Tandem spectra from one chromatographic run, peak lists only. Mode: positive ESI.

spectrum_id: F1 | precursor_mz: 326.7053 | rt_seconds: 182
89.0610 <95>
133.0853 <100>
144.0746 <16>
166.0876 <17>
177.1106 <35>
221.1390 <34>
240.0844 <23>
283.1752 <23>
297.0948 <46>
315.1077 <23>

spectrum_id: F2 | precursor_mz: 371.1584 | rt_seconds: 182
189.0392 <10>
191.1422 <11>
207.0528 <10>
233.0687 <17>
251.0847 <13>
277.0951 <19>
321.1214 <9>
337.1714 <14>
348.1619 <100>
348.6598 <49>

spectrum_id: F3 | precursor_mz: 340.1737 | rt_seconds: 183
133.0844 <6>
183.0377 <3>
209.0670 <3>
222.0774 <5>
288.1025 <3>
289.0953 <3>
297.0891 <4>
311.1948 <3>
338.1678 <5>
340.1754 <100>

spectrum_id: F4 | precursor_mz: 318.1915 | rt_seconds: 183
89.0601 <100>
133.0497 <34>
133.0889 <43>
146.0928 <46>
168.0898 <37>
233.0715 <36>
234.0990 <59>
240.0803 <40>
297.0911 <60>
315.1020 <47>

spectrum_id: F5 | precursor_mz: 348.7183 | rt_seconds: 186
89.0596 <100>
133.0847 <90>
166.0874 <16>
177.1114 <55>
188.1008 <9>
221.1357 <15>
243.1434 <9>
283.1690 <13>
340.2095 <12>
340.7098 <9>

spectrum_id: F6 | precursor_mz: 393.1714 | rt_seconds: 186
207.0511 <16>
233.0652 <9>
251.0801 <19>
277.0934 <20>
303.1143 <13>
304.1105 <9>
359.6863 <20>
360.1871 <17>
370.1716 <100>
370.6694 <21>

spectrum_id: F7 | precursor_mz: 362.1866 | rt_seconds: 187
133.0892 <3>
166.0898 <9>
184.0320 <4>
227.0587 <4>
245.0696 <3>
263.0760 <7>
281.0847 <4>
331.1152 <3>
360.1905 <6>
362.1913 <100>

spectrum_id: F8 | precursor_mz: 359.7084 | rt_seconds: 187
89.0580 <59>
133.0850 <93>
189.0452 <33>
209.0459 <44>
218.0980 <32>
262.1287 <41>
263.0798 <100>
277.1022 <34>
350.9640 <39>
351.1967 <68>

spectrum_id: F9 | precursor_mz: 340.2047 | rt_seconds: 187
89.0595 <63>
133.0851 <100>
155.0975 <46>
215.0962 <39>
237.1298 <46>
267.1681 <59>
293.0913 <60>
298.9765 <51>
303.8899 <41>
321.1729 <45>

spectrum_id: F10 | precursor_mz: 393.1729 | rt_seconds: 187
133.0869 <41>
239.1274 <47>
245.1915 <35>
314.8776 <39>
321.7809 <75>
337.0764 <35>
359.6862 <56>
370.1696 <100>
373.8994 <45>
386.7319 <48>

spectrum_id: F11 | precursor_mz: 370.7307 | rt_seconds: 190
89.0591 <70>
133.0855 <100>
144.0764 <10>
177.1122 <63>
210.1121 <13>
221.1375 <23>
239.1495 <10>
265.1619 <20>
283.1696 <19>
362.2221 <11>

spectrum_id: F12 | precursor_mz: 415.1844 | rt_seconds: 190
207.0510 <23>
233.0775 <29>
251.0832 <42>
348.1436 <27>
348.6602 <23>
365.0487 <25>
381.2013 <46>
381.6951 <24>
392.1886 <100>
392.6870 <72>

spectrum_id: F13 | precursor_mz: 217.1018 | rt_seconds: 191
84.9574 <5>
152.9491 <6>
156.9462 <4>
157.0836 <10>
174.9682 <6>
175.9698 <6>
192.9843 <6>
199.0293 <6>
199.9947 <6>
217.1034 <100>

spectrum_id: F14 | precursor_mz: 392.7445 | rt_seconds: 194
85.0268 <17>
87.0475 <25>
89.0592 <56>
133.0839 <100>
153.0518 <17>
155.1017 <17>
166.0867 <27>
177.1152 <87>
188.1037 <24>
221.1348 <31>

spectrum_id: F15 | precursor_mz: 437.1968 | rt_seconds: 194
155.1041 <23>
177.1140 <24>
269.0908 <22>
352.0884 <21>
400.3688 <24>
414.7127 <23>
415.2072 <22>
429.2092 <21>
435.1624 <21>
435.1923 <100>

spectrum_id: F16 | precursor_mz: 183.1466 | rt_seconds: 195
84.9596 <7>
100.0766 <11>
113.9626 <8>
133.9796 <6>
142.9529 <6>
156.1380 <100>
157.1460 <19>
159.9727 <6>
160.9740 <5>
177.9751 <14>

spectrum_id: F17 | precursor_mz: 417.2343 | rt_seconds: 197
89.0593 <92>
133.0859 <100>
166.0892 <46>
177.1108 <78>
178.1120 <16>
188.1008 <26>
210.1161 <16>
221.1363 <28>
283.1744 <20>
417.2332 <17>

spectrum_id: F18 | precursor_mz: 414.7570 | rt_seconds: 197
89.0589 <78>
103.0360 <10>
133.0856 <100>
166.0884 <17>
177.1138 <49>
221.1378 <21>
239.1536 <8>
265.1717 <13>
327.2046 <8>
406.2442 <11>

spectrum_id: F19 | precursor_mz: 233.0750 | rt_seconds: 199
178.0756 <28>
198.9376 <23>
233.0728 <100>

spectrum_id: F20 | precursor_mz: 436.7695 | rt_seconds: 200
89.0833 <63>
107.0983 <12>
133.1203 <100>
155.1361 <11>
177.1588 <83>
199.1754 <25>
221.1952 <24>
239.2094 <14>
265.2343 <15>
283.2514 <13>

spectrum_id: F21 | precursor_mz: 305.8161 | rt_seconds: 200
122.0885 <83>
133.1192 <68>
141.0872 <87>
213.1319 <76>
214.1513 <89>
227.1095 <94>
243.9345 <100>
267.7063 <90>
287.1197 <71>
289.1769 <71>

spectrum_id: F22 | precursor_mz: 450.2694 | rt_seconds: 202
87.0419 <8>
89.0592 <46>
133.0849 <100>
155.0965 <11>
177.1094 <57>
199.1241 <8>
221.1375 <14>
243.1505 <6>
283.1777 <15>
353.2150 <5>

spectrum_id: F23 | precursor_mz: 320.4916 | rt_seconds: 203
133.0860 <46>
157.0718 <55>
196.0928 <70>
207.0556 <51>
218.1114 <65>
219.1102 <100>
262.1307 <79>
294.1471 <58>
303.1322 <42>
313.0136 <51>

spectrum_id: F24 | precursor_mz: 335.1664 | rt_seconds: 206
89.0588 <26>
102.0689 <11>
133.0811 <13>
177.1098 <16>
221.1362 <13>
270.9208 <13>
295.9596 <9>
333.0612 <100>
333.1337 <10>
335.1698 <28>

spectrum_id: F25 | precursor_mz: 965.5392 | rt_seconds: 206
176.0804 <6>
311.0873 <12>
453.9426 <5>
655.7348 <4>
749.2288 <4>
761.8370 <4>
824.6771 <5>
889.4858 <6>
889.6222 <4>
965.5474 <100>

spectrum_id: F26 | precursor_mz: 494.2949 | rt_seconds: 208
89.0579 <56>
133.0853 <100>
177.1124 <45>
178.1160 <14>
221.1365 <13>
239.1602 <12>
301.0499 <13>
441.1280 <12>
479.8170 <15>
492.6815 <13>

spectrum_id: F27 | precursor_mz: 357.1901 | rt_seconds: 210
89.0585 <39>
102.0661 <28>
133.0852 <100>
147.0350 <27>
152.0581 <83>
177.1101 <74>
221.1397 <36>
233.7833 <33>
265.1620 <29>
338.9124 <39>

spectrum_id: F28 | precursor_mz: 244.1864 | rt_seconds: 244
97.1260 <4>
163.1522 <7>
173.1302 <5>
180.1741 <11>
181.1771 <5>
208.1750 <5>
226.1789 <100>
227.1788 <8>
227.9376 <4>
231.9694 <4>

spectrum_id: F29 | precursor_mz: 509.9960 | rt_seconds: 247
103.0738 <31>
133.0857 <100>
177.1112 <89>
223.1521 <22>
232.0849 <22>
497.7711 <22>
498.4883 <30>
507.5001 <61>
507.9986 <43>
508.4803 <24>

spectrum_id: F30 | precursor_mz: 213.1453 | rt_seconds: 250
97.0662 <16>
107.0849 <16>
121.0972 <25>
125.0945 <18>
135.1194 <26>
149.1320 <42>
194.1039 <46>
195.1369 <100>
203.1067 <26>
213.1439 <44>

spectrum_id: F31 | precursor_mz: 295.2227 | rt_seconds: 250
99.0777 <9>
107.0849 <9>
121.1040 <10>
130.0695 <11>
137.0940 <9>
149.1353 <9>
157.0790 <11>
161.1361 <13>
189.1129 <34>
277.2161 <100>

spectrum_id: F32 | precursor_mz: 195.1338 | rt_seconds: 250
91.0601 <24>
94.0725 <32>
99.0879 <21>
111.0814 <26>
137.0351 <22>
140.9668 <21>
149.1324 <45>
158.9700 <42>
159.1189 <22>
176.9799 <100>

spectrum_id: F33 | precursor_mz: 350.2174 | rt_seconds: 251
151.1107 <65>
165.1212 <76>
171.0855 <76>
173.1564 <71>
185.0166 <60>
189.1301 <63>
277.2048 <100>
295.2233 <81>
328.0338 <65>
333.2030 <74>

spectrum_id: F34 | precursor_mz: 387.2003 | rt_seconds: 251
151.0764 <13>
247.0823 <13>
263.8885 <12>
267.0656 <16>
350.0368 <14>
353.2336 <13>
368.8820 <12>
369.1884 <22>
385.2189 <14>
387.2026 <100>

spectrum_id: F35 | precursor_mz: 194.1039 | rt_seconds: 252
89.0611 <21>
106.9141 <11>
149.0074 <11>
158.9672 <11>
161.0573 <13>
174.9758 <20>
176.9796 <100>

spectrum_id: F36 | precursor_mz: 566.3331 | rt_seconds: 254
89.0611 <40>
133.0883 <48>
177.1105 <53>
207.0520 <100>
219.1108 <34>
233.0680 <98>
251.0760 <64>
548.1160 <38>
558.9700 <43>
563.3329 <32>

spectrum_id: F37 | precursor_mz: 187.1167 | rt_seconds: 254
127.0734 <73>
129.0486 <100>

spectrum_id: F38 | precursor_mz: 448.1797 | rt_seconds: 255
117.0811 <22>
133.0959 <25>
205.0002 <20>
217.0951 <20>
232.9909 <24>
293.0159 <26>
303.1937 <23>
305.0222 <20>
439.9146 <22>
448.1846 <100>

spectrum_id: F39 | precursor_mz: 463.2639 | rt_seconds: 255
89.0598 <16>
103.0751 <23>
147.1023 <19>
177.1096 <16>
202.1168 <19>
283.1710 <13>
314.8607 <12>
428.8586 <15>
461.2582 <19>
463.2695 <100>

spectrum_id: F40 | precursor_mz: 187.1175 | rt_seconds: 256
129.0501 <5>
152.9488 <3>
163.0165 <6>
163.1181 <4>
169.1299 <6>
170.9659 <11>
187.1205 <100>

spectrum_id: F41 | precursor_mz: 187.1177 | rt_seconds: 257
97.9871 <11>
100.9900 <12>
133.0175 <9>
164.0368 <8>
170.9628 <11>
187.1180 <100>

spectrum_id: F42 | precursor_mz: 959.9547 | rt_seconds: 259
149.0412 <92>
181.0458 <100>
333.1361 <69>
382.9760 <76>
618.8862 <75>
737.1807 <75>
790.0399 <89>
888.8010 <80>
912.7556 <86>
957.5865 <87>

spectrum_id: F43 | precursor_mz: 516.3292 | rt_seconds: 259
89.0608 <50>
103.0766 <100>
117.0907 <50>
133.0850 <77>
135.0986 <27>
161.1150 <50>
177.1089 <74>
209.1264 <34>
263.1510 <25>
507.5014 <65>

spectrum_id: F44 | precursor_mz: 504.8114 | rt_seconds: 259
101.0641 <38>
103.0741 <62>
133.0818 <66>
283.1682 <66>
297.1885 <42>
300.9021 <52>
401.1283 <42>
424.0227 <39>
495.8618 <52>
504.8139 <100>

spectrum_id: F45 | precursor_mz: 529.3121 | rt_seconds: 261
90.0638 <16>
117.0994 <16>
129.0860 <21>
131.0722 <18>
133.0866 <20>
177.1082 <23>
467.2448 <20>
510.0088 <19>
519.0117 <23>
529.3049 <100>

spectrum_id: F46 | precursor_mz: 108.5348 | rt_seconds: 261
87.0038 <99>
88.0241 <47>
89.9465 <51>
89.9648 <58>
90.9486 <73>
97.0302 <100>

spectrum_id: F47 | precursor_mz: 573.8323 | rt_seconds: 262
103.0738 <31>
117.0917 <15>
133.0823 <12>
147.1010 <12>
177.1125 <23>
239.1498 <10>
277.0976 <9>
570.8226 <11>
570.8596 <13>
573.8337 <100>

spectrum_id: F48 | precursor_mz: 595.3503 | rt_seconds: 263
103.0751 <26>
113.0627 <5>
133.0841 <18>
147.1004 <28>
161.1151 <7>
177.1087 <9>
191.1269 <11>
415.2538 <5>
592.8755 <9>
595.3441 <100>

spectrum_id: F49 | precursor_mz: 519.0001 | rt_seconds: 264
166.1189 <38>
294.1089 <42>
354.1905 <39>
395.4817 <58>
404.4912 <48>
446.7679 <44>
453.9554 <43>
499.0009 <100>
507.4899 <60>
507.9961 <77>

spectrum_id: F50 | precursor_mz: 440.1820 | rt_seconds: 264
103.0733 <12>
186.9913 <13>
189.1599 <7>
214.9821 <9>
232.9959 <16>
251.0074 <8>
311.0278 <13>
367.0174 <19>
431.1793 <20>
440.1868 <100>

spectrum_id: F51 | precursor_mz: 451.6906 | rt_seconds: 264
214.9852 <12>
232.9956 <10>
251.0060 <8>
407.3290 <7>
431.1824 <14>
431.6830 <9>
440.1880 <100>
440.6888 <36>
441.1891 <13>
441.6907 <7>

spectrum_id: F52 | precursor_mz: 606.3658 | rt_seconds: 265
89.0596 <66>
103.0731 <100>
117.0896 <82>
133.0817 <43>
147.1012 <76>
161.1160 <66>
162.1046 <36>
177.1121 <47>
453.3324 <37>
471.3458 <44>

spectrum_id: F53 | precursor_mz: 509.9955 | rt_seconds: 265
101.0629 <21>
196.0930 <19>
288.9948 <16>
351.9394 <16>
489.4901 <18>
498.4893 <35>
498.9821 <20>
507.2881 <21>
507.4989 <100>
508.0062 <19>

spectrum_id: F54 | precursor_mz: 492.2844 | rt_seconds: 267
103.0753 <20>
133.0858 <15>
147.1004 <24>
177.1119 <10>
180.1063 <11>
221.1375 <7>
231.1382 <8>
489.2807 <9>
489.7941 <13>
492.2886 <100>

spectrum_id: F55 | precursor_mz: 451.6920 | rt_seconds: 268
89.0584 <57>
133.0861 <81>
161.0935 <59>
189.0426 <100>
218.0964 <61>
299.8436 <75>
321.3826 <61>
412.9619 <59>
440.1839 <83>
449.2666 <66>

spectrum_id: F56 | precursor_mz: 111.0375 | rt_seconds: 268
87.0020 <37>
97.0292 <100>
99.0110 <97>
100.0345 <51>
109.0368 <50>

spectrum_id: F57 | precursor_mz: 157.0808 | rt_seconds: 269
120.9763 <10>
131.9772 <5>
157.0818 <100>

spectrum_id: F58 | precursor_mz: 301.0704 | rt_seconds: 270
177.1136 <6>
211.9533 <8>
217.0974 <8>
236.9050 <6>
259.8769 <6>
266.0085 <6>
279.1779 <6>
281.8098 <5>
283.1791 <11>
301.0732 <100>

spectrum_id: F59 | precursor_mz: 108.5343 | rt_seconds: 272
81.5184 <38>
96.0115 <43>
97.5156 <25>
98.5111 <100>
99.5288 <49>

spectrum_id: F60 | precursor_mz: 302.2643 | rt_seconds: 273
86.0580 <3>
109.0993 <6>
200.1983 <4>
234.2225 <6>
236.2375 <11>
248.2359 <9>
266.2477 <100>
267.2458 <20>
284.2587 <14>
285.2649 <12>

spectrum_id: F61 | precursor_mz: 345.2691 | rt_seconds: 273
123.0816 <12>
187.0271 <10>
226.2141 <77>
227.2171 <36>
253.9524 <17>
272.8855 <11>
287.1989 <20>
308.9131 <14>
343.2118 <27>
345.2719 <100>

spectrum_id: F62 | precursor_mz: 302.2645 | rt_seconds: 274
183.1706 <7>
200.1996 <6>
236.2338 <21>
249.2211 <5>
264.2330 <9>
266.2472 <100>
267.2497 <16>
284.2563 <15>
285.2777 <5>
302.2657 <17>

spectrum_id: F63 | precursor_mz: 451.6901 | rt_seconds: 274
103.0748 <75>
117.0889 <29>
133.0855 <53>
161.1200 <35>
173.1006 <41>
177.1121 <100>
217.1410 <29>
233.0665 <62>
440.6916 <45>
441.4452 <30>

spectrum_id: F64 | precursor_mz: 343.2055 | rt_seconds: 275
123.1166 <9>
147.0199 <7>
268.8845 <7>
272.8758 <7>
282.1062 <7>
319.1404 <13>
333.3961 <6>
341.0946 <7>
341.2220 <6>
343.2057 <100>

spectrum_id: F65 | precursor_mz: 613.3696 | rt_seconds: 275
103.0743 <100>
117.0919 <94>
147.1035 <56>
177.1152 <42>
217.1369 <43>
267.1707 <33>
423.2884 <34>
495.2763 <37>
595.1546 <34>
611.3534 <36>

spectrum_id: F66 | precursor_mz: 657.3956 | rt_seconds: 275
89.0577 <25>
103.0756 <100>
117.0904 <38>
118.0924 <25>
131.0719 <21>
133.0863 <40>
147.1017 <32>
161.1103 <22>
191.1275 <23>
655.3809 <30>

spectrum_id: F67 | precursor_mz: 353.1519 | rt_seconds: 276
159.0274 <4>
187.1100 <4>
294.0992 <4>
300.9814 <4>
307.2445 <9>
308.9024 <3>
351.2118 <3>
351.2657 <20>
351.3511 <4>
353.1563 <100>

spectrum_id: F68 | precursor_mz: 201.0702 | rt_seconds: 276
108.0445 <9>
170.1227 <14>
176.9788 <6>
184.9677 <8>
199.1477 <6>
201.0739 <100>

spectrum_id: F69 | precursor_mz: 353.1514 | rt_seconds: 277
123.1146 <31>
143.0938 <36>
241.1433 <34>
270.9829 <37>
298.1060 <37>
308.9179 <34>
309.1454 <28>
351.2612 <45>
351.3043 <38>
353.1565 <100>

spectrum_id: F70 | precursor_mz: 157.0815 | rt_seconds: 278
111.0074 <26>
116.9674 <26>
119.9594 <22>
124.9735 <34>
157.0832 <100>

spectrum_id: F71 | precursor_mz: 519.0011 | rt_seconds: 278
89.0580 <30>
103.0759 <100>
133.0831 <44>
147.1007 <55>
177.1118 <68>
235.1587 <22>
246.1454 <24>
441.2707 <21>
499.9897 <28>
507.4939 <37>

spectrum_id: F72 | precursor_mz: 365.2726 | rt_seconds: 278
126.0540 <8>
240.2294 <9>
241.2326 <3>
262.2120 <8>
268.9185 <1>
307.2699 <19>
308.2741 <3>
315.9740 <1>
321.2844 <1>
365.2766 <100>

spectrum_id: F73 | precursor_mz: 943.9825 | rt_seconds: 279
240.2349 <5>
251.0990 <5>
300.1440 <5>
344.2943 <12>
365.2729 <5>
607.8271 <5>
739.8590 <5>
859.5856 <5>
940.9698 <5>
943.9954 <100>

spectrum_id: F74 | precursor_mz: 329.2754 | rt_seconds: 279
173.0099 <20>
198.9836 <18>
202.1064 <17>
276.9119 <16>
308.1883 <20>
313.2078 <24>
315.0874 <16>
320.3956 <21>
327.2352 <23>
329.2768 <100>

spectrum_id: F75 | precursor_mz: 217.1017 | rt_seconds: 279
105.0511 <7>
120.9825 <8>
182.1674 <11>
190.0461 <7>
198.9635 <10>
199.0044 <13>
200.1234 <9>
200.2299 <10>
217.1007 <100>

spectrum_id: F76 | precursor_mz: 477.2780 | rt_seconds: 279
103.0767 <19>
133.0837 <25>
147.0997 <13>
161.1133 <14>
177.1104 <17>
187.1134 <14>
238.1510 <14>
474.7764 <20>
475.2694 <16>
477.2850 <100>

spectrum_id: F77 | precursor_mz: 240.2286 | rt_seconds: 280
135.1203 <13>
151.0927 <4>
169.0346 <7>
183.1737 <14>
205.1167 <17>
223.0376 <5>
240.2318 <100>

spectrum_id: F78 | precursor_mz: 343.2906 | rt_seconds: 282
240.2299 <100>
241.2361 <17>
343.2926 <13>

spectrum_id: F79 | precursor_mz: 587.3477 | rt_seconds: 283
103.0751 <11>
117.0891 <13>
131.0733 <5>
133.0869 <6>
147.0984 <13>
161.1168 <10>
177.1083 <4>
584.8716 <10>
585.3683 <10>
587.3491 <100>

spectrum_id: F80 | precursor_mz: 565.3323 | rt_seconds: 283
89.0587 <10>
103.0747 <31>
117.0910 <35>
133.0866 <26>
147.1008 <11>
175.0880 <10>
206.1260 <10>
562.8591 <25>
563.3719 <46>
565.3344 <100>

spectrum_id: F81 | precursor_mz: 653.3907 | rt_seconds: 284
89.0596 <10>
103.0737 <23>
117.0922 <12>
133.0861 <17>
147.1003 <18>
177.1088 <9>
650.3776 <9>
650.9020 <31>
651.4049 <27>
653.3898 <100>

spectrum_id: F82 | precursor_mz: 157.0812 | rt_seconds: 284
120.9805 <10>
124.9769 <11>
138.9856 <11>
157.0834 <100>

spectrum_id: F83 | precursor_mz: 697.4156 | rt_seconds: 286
103.0774 <14>
117.0915 <13>
161.1206 <11>
507.2824 <7>
526.2849 <9>
625.3661 <8>
661.4207 <8>
694.9351 <16>
695.3510 <11>
697.4160 <100>

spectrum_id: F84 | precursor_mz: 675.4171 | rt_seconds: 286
103.0749 <96>
147.0989 <42>
207.1383 <39>
461.2895 <46>
500.8036 <39>
506.3307 <38>
607.0477 <42>
672.9198 <62>
673.4247 <100>
673.8672 <42>

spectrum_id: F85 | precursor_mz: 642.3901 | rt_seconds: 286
87.0435 <49>
103.0765 <100>
177.1079 <60>
219.1595 <48>
239.1446 <48>
298.1241 <47>
431.3409 <90>
468.3646 <49>
519.9214 <59>
521.2686 <54>

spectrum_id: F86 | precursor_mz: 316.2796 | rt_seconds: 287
93.0591 <15>
197.1891 <18>
235.2361 <14>
250.2531 <17>
262.2515 <17>
278.2462 <17>
280.2622 <100>
281.2606 <32>
298.2728 <38>
299.2698 <22>

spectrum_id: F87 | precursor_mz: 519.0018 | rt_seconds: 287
89.0596 <34>
103.0777 <81>
133.0836 <73>
177.1112 <28>
311.1879 <32>
498.4988 <32>
507.5055 <100>
516.9672 <66>
517.2952 <28>
519.0018 <31>

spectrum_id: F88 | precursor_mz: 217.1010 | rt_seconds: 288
133.9152 <6>
149.0106 <7>
157.0618 <2>
181.9122 <12>
189.1000 <8>
192.9892 <5>
217.1031 <100>

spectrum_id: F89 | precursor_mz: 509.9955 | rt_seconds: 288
145.0464 <59>
180.0913 <54>
247.9280 <74>
356.1895 <50>
398.8554 <53>
440.2590 <59>
498.4935 <98>
507.4946 <100>
507.9900 <89>
508.0229 <56>

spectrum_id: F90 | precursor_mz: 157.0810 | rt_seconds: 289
83.0543 <5>
101.9482 <8>
114.9680 <13>
138.9915 <12>
141.0176 <6>
143.0750 <8>
157.0840 <100>

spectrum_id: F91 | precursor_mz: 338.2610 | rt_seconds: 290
161.0559 <6>
163.1204 <5>
239.0333 <4>
285.0995 <4>
299.9050 <5>
301.8946 <6>
318.1066 <6>
320.1700 <6>
321.2552 <6>
338.2645 <100>

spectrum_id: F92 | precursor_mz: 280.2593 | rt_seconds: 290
127.1068 <9>
136.0934 <11>
197.1892 <8>
211.9559 <9>
223.1697 <8>
223.8755 <9>
262.2491 <13>
272.9178 <9>
278.2476 <26>
280.2603 <100>

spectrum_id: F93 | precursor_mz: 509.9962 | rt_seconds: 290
103.0753 <27>
251.1604 <25>
344.1529 <27>
444.1417 <26>
498.4945 <37>
506.8057 <100>
507.3133 <65>
507.4966 <81>
507.8174 <45>
507.9954 <46>

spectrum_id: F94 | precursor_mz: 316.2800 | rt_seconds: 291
197.1881 <9>
214.2109 <4>
250.2517 <21>
251.2536 <3>
278.2452 <9>
280.2625 <100>
281.2655 <19>
298.2732 <26>
299.2755 <4>
316.2838 <26>

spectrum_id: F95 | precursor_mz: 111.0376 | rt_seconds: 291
79.0216 <44>
88.0212 <71>
100.0341 <100>

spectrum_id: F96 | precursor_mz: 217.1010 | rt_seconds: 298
105.0417 <72>
114.9524 <16>
192.9766 <51>
194.1012 <62>
199.1089 <84>
203.0671 <100>

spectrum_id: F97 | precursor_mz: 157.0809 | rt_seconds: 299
102.9678 <5>
116.0765 <16>
120.0427 <9>
120.9801 <12>
142.9830 <29>
157.0815 <100>

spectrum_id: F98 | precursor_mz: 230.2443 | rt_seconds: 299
212.9885 <1>
227.0640 <1>
228.2688 <2>
230.2465 <100>

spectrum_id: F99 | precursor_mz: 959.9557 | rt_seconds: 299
159.0401 <19>
166.0904 <24>
333.1947 <16>
481.2636 <22>
505.1857 <20>
541.8425 <15>
735.3807 <19>
815.2872 <17>
817.1489 <19>
959.9694 <100>

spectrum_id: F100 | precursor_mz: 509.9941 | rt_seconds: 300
113.0619 <31>
255.0721 <35>
279.1211 <36>
314.6627 <29>
330.8912 <30>
412.6784 <30>
450.8541 <31>
498.4977 <56>
507.4951 <100>
508.0039 <62>

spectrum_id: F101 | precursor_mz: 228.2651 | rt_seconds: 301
90.9917 <1>
143.9861 <1>
188.0872 <1>
191.9409 <1>
193.0838 <1>
209.9522 <1>
228.2670 <100>

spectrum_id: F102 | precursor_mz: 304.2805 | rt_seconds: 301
84.0759 <6>
167.0251 <5>
256.2659 <5>
262.9976 <5>
268.2575 <5>
282.9327 <5>
286.2731 <17>
287.2062 <6>
290.9000 <6>
304.2834 <100>

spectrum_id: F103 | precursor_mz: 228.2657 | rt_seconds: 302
158.9646 <2>
228.2670 <100>

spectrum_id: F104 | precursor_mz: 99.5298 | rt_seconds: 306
79.0173 <26>
80.9908 <20>
88.0218 <100>
91.0239 <9>

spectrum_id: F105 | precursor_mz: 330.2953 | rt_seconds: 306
135.1158 <9>
209.0742 <13>
264.2645 <27>
290.1728 <9>
293.2585 <12>
294.2789 <100>
295.2822 <20>
311.1937 <9>
312.2922 <38>
313.2896 <14>

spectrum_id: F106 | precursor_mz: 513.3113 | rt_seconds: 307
103.0746 <24>
117.0926 <11>
147.1005 <10>
173.0961 <10>
184.1256 <10>
362.8676 <10>
405.2526 <11>
511.2953 <15>
511.3418 <12>
513.3143 <100>

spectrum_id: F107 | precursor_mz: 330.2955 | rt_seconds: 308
95.0825 <12>
209.1819 <12>
264.2682 <26>
292.2706 <12>
294.2752 <100>
295.2803 <28>
310.9125 <13>
311.8764 <16>
312.2928 <55>
330.2980 <24>

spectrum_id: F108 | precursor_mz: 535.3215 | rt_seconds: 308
117.0897 <34>
131.1033 <18>
151.0821 <19>
175.1296 <20>
177.1113 <41>
361.2151 <18>
408.8847 <20>
457.8098 <18>
519.3554 <18>
535.3228 <100>

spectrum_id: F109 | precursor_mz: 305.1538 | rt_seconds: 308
95.0858 <9>
171.1108 <8>
209.0569 <10>
213.1285 <9>
249.0615 <8>
263.0787 <9>
269.9249 <13>
286.9006 <8>
303.1449 <10>
305.1541 <100>

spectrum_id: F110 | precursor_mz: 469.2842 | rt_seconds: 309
117.0925 <25>
158.0907 <17>
206.0808 <19>
275.8535 <16>
370.8622 <21>
449.3791 <16>
451.2150 <18>
453.3255 <15>
466.8080 <18>
469.2895 <100>

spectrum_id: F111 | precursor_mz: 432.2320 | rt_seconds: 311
119.0852 <100>
120.0874 <11>
135.0790 <36>
153.0303 <7>
203.0164 <7>
281.1357 <18>
300.1064 <23>
367.1486 <36>
415.2106 <93>
416.2106 <41>

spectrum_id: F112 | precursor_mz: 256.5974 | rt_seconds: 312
93.0135 <30>
107.0861 <51>
135.0781 <99>
169.0550 <41>
178.0650 <30>
227.0807 <33>
236.0858 <65>
239.1421 <43>
245.0938 <100>
254.0955 <58>

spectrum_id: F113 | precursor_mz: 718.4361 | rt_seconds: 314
103.0741 <10>
117.0904 <4>
177.0495 <3>
177.1103 <4>
221.1320 <3>
371.2442 <9>
372.2390 <5>
715.9642 <5>
716.4641 <13>
718.4352 <100>

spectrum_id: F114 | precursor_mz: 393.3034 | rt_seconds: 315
123.1136 <9>
126.0536 <11>
156.0761 <13>
171.1227 <8>
216.0777 <9>
290.2413 <11>
291.2623 <8>
335.3009 <27>
373.1048 <8>
393.3075 <100>

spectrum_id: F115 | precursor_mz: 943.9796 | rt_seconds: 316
185.0753 <3>
240.1164 <3>
403.2547 <4>
625.7564 <4>
661.3338 <4>
693.3930 <4>
698.6774 <4>
726.1937 <3>
923.1318 <4>
943.9898 <100>

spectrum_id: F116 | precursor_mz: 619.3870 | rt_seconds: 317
101.0674 <30>
103.0764 <100>
117.0901 <65>
133.0848 <73>
147.1011 <73>
161.1149 <68>
177.1094 <39>
205.1425 <31>
377.2173 <27>
617.3376 <32>

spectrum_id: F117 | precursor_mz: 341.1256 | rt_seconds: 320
109.1050 <5>
136.9182 <5>
154.9344 <9>
172.9426 <6>
190.9520 <26>
208.9645 <11>
305.1101 <6>
308.8622 <5>
323.1203 <8>
341.1292 <100>

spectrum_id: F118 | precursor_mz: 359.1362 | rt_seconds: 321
136.9219 <8>
154.9296 <8>
172.9426 <18>
190.9513 <13>
305.1078 <8>
306.1074 <8>
323.1205 <9>
341.1275 <83>
343.1350 <5>
359.1399 <100>

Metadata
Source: Homo sapiens
Instrument: maXis
Preparation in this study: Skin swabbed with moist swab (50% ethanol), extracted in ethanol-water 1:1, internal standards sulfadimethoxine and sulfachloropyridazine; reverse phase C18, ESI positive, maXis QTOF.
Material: facial skin swab
Extract: ethanol-water 1:1
Method: C18 reverse phase, ESI positive, maXis
Clinical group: healthy
Data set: Shiseido skin samples
